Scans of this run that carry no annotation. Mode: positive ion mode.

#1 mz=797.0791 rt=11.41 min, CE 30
strong (>30%): 184.0733
weak (<5%): 86.0963 124.9995 185.0765

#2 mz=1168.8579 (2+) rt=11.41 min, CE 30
strong (>30%): 184.0730
medium (5-30%): 185.0763 257.9196 289.2935 502.3260 623.4979 768.5476 769.5422 770.9039 784.5801 806.5746 2055.8198

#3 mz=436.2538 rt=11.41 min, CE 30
strong (>30%): 129.9025 149.0226 242.0809 336.2528

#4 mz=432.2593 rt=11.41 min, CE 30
strong (>30%): 88.1119 176.2135 203.8048 333.9146

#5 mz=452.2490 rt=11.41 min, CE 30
strong (>30%): 133.0857 235.9807 253.0034 298.8117

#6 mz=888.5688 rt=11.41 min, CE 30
strong (>30%): 142.1620 146.9823 525.2389 623.5018 747.4921 806.5661
medium (5-30%): 109.9198 282.2490

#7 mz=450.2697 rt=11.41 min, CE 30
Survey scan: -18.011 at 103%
strong (>30%): 88.1121 99.0425 203.8976 421.7332

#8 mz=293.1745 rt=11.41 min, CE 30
strong (>30%): 58.8752 77.0112 79.2460 84.3363 126.3770 210.5621 234.1345 246.3071

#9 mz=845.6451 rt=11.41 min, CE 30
strong (>30%): 146.9814 184.0735 662.5182
medium (5-30%): 105.9171 131.9618 157.2054 185.0763 345.2326 461.5095 500.8183

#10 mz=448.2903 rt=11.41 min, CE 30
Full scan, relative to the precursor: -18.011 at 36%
strong (>30%): 57.8413 59.5586 70.8533 88.1120 100.8803 141.0192 151.3458 162.5425

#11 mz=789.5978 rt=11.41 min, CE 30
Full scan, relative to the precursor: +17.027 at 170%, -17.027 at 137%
strong (>30%): 184.0738 185.0768 186.0777
medium (5-30%): 187.0807 304.7860

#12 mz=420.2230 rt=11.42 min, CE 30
strong (>30%): 102.9379 128.8603 140.9729 242.8091

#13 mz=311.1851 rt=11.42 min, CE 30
strong (>30%): 61.9043 95.9675 117.8376 153.8988

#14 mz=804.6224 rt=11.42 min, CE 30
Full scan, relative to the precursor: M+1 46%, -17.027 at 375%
strong (>30%): 184.0731
medium (5-30%): 86.0962 746.5699
weak (<5%): 502.3290

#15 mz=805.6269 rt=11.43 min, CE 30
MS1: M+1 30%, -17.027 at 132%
strong (>30%): 146.9816 184.0732 601.5184 623.5011 747.4894
medium (5-30%): 86.0963 170.0582 353.3043 637.5173
weak (<5%): 93.0699 95.0855 97.1011 109.1011 121.1015 123.1163 124.8962 135.1161 185.0773 263.2391 339.2939 465.2382 467.2550 472.8999 572.6523 623.3910

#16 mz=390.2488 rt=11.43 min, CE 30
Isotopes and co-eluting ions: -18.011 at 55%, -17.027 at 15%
strong (>30%): 149.0231
medium (5-30%): 88.1118 167.0320 180.2102 303.7669 382.2995

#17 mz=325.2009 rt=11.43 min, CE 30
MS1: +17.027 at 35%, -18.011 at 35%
strong (>30%): 55.7355 69.6110 71.6401 76.9696 123.0800 269.1202

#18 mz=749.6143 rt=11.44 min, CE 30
strong (>30%): 184.0732
medium (5-30%): 185.0767 186.0778
weak (<5%): 86.0966 104.1070 125.0000 187.0805

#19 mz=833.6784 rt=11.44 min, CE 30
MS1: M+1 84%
strong (>30%): 184.0732
weak (<5%): 125.0000

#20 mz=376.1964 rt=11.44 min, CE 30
strong (>30%): 62.9379 117.9490 127.9595 153.9511 298.8814

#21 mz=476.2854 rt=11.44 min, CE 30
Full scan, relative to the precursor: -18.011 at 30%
strong (>30%): 102.0734 134.1592 235.9849 448.0557

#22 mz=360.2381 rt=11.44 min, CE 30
strong (>30%): 87.5416 125.7809 274.8112 286.3032

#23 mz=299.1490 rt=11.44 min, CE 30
strong (>30%): 74.0130 171.1311 264.8571

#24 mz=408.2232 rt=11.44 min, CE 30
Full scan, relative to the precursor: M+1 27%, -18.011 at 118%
strong (>30%): 68.4252 81.1267 148.2558 152.8356 180.1216

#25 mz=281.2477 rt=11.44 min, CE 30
strong (>30%): 51.6729 54.9582 69.6112 80.1749 90.5280 104.9920 107.3398 125.7284 129.7589 264.5324

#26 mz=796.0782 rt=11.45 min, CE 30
strong (>30%): 184.0733
weak (<5%): 86.0963 124.9996

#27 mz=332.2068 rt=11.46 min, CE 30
strong (>30%): 79.1983 88.1122 94.6287 98.5367 104.8235 113.9157

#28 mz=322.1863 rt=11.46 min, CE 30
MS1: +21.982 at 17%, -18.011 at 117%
strong (>30%): 78.4808 196.1145

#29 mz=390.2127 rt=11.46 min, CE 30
strong (>30%): 149.0229
medium (5-30%): 88.1124 116.1187 167.0349 265.9170 287.1454 371.0385

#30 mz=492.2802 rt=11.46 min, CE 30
strong (>30%): 68.8809 90.1270 102.1277 135.1425 339.0959

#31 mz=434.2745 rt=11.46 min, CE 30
strong (>30%): 72.2342 82.5769 86.0388 219.6213 280.4823

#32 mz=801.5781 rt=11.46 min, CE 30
strong (>30%): 184.0733
medium (5-30%): 151.8660 171.0094 281.2405

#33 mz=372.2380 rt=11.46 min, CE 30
strong (>30%): 68.0619 85.0003 85.1219 88.1119

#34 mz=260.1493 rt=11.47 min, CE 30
strong (>30%): 52.9495 58.4465 65.4920 68.2745 93.0301

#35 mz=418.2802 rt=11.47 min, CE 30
strong (>30%): 88.1115 89.8980 149.9078 180.0813 215.2749 396.6618

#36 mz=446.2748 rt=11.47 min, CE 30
strong (>30%): 87.1202 88.1116 100.3483 102.1275 108.2270 220.4202 444.6119

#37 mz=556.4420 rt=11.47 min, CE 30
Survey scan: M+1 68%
strong (>30%): 89.0597 133.0859 142.1114 396.4768

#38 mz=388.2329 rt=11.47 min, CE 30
strong (>30%): 88.1123 102.1278 115.8608 224.2274 228.0611 361.8681

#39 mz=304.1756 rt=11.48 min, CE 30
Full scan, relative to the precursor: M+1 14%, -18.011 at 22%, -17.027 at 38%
strong (>30%): 66.6980 75.6704 124.9988 255.8572

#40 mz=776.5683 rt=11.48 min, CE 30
strong (>30%): 184.0734 603.5375
medium (5-30%): 146.9820 358.3970 492.2452

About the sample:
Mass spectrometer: Thermo Orbitrap ID-X Tribrid
Sample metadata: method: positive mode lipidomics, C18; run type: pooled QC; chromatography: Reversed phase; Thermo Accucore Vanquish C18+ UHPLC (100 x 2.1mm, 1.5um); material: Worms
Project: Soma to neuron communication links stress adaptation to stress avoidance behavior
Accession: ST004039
